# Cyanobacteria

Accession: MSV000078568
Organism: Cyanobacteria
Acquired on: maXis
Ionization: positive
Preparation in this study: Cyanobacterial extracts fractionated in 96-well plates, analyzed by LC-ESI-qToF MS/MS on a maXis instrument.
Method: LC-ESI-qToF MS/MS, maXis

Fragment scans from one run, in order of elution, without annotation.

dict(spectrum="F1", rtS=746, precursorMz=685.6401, mz=[683.436, 650.432, 609.492, 595.379, 567.411, 549.885, 521.578, 480.989, 431.931, 405.146, 335.223, 331.188, 325.057, 243.942, 229.006, 227.954, 226.954, 189.082], intensity=[100.0, 8.5, 7.1, 9.1, 7.7, 7.7, 6.9, 7.2, 7.7, 9.1, 7.2, 6.8, 8.2, 8.0, 8.8, 8.6, 13.2, 8.6])

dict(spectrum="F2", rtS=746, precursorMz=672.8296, mz=[670.502, 635.413, 560.391, 559.383, 558.387, 507.318, 498.897, 469.933, 448.263, 447.264, 446.243, 431.949, 428.245, 385.244, 316.112, 265.964, 226.954, 158.966], intensity=[100.0, 11.5, 15.2, 19.6, 12.7, 11.3, 14.8, 12.5, 11.5, 14.2, 28.8, 12.7, 23.4, 11.1, 11.1, 15.9, 41.7, 17.3])

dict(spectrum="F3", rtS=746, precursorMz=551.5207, mz=[548.331, 521.628, 510.554, 509.546, 508.544, 482.267, 481.265, 463.244, 399.197, 287.143, 282.958, 270.314, 269.155, 254.276, 209.038, 199.057, 186.082, 129.988], intensity=[23.4, 22.9, 35.1, 68.3, 100.0, 57.6, 42.4, 22.9, 23.9, 42.4, 23.9, 24.9, 23.4, 24.4, 23.4, 21.9, 23.9, 28.8])

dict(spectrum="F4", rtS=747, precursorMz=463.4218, mz=[461.324, 461.282, 431.811, 428.222, 425.139, 415.971, 410.196, 393.198, 379.207, 326.882, 317.167, 242.288, 239.087, 226.951, 165.012, 160.966, 158.967, 149.019], intensity=[34.5, 75.5, 33.1, 28.8, 36.7, 29.5, 31.7, 47.5, 34.5, 33.1, 32.4, 41.7, 31.7, 100.0, 29.5, 34.5, 58.3, 30.9])

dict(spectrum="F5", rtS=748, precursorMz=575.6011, mz=[573.876, 573.507, 573.433, 573.371, 572.535, 571.312, 556.859, 527.407, 476.850, 464.301, 463.303, 441.307, 420.802, 362.926, 351.178, 265.975, 243.172, 226.952], intensity=[36.6, 32.3, 45.7, 32.3, 32.3, 28.7, 28.7, 31.7, 32.9, 59.2, 99.5, 54.9, 28.7, 45.7, 85.4, 31.7, 31.1, 100.0])

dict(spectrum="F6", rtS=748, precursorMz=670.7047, mz=[668.627, 668.403, 667.404, 657.403, 566.888, 560.390, 558.380, 532.882, 458.951, 447.260, 446.254, 362.926, 340.181, 265.964, 260.132, 226.948, 158.964, 52.977], intensity=[33.5, 44.5, 30.8, 27.5, 42.9, 33.0, 59.4, 26.4, 26.4, 26.9, 68.2, 38.5, 38.5, 48.9, 28.0, 100.0, 36.3, 26.4])

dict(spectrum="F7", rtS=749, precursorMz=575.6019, mz=[573.867, 573.525, 573.438, 573.336, 573.246, 572.327, 547.275, 531.550, 531.456, 464.309, 463.305, 441.239, 372.165, 369.304, 351.181, 239.063, 226.948, 141.054], intensity=[18.2, 25.5, 18.5, 20.4, 16.7, 16.7, 23.3, 17.5, 28.4, 42.2, 100.0, 16.7, 23.3, 16.4, 79.7, 21.5, 16.0, 18.5])

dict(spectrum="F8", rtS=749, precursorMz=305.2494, mz=[303.142, 303.103, 300.969, 240.110, 212.241, 91.051], intensity=[100.0, 37.3, 26.1, 23.0, 27.9, 27.3])

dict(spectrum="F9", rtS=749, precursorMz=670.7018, mz=[668.624, 668.401, 667.408, 560.372, 559.379, 558.379, 447.271, 446.253, 430.918, 362.938, 312.307, 300.963, 283.266, 265.956, 226.952, 218.928, 158.965, 122.096], intensity=[27.6, 19.6, 47.2, 24.3, 29.9, 100.0, 18.3, 71.4, 25.9, 32.2, 19.6, 17.3, 29.2, 26.2, 62.8, 17.9, 72.8, 21.9])

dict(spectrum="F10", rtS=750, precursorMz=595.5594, mz=[593.831, 562.861, 525.286, 449.819, 346.792, 335.966, 311.185, 296.328, 283.325, 282.970, 265.964, 226.950, 226.110, 199.057, 184.891, 181.052, 179.225, 132.996], intensity=[40.8, 27.8, 100.0, 29.6, 29.0, 29.0, 28.4, 50.3, 29.6, 26.6, 30.8, 63.9, 27.2, 48.5, 33.7, 30.2, 29.6, 32.0])

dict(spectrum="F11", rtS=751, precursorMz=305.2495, mz=[303.138, 302.722, 251.186, 249.181, 207.115, 112.070], intensity=[100.0, 39.3, 44.9, 41.6, 44.9, 52.8])
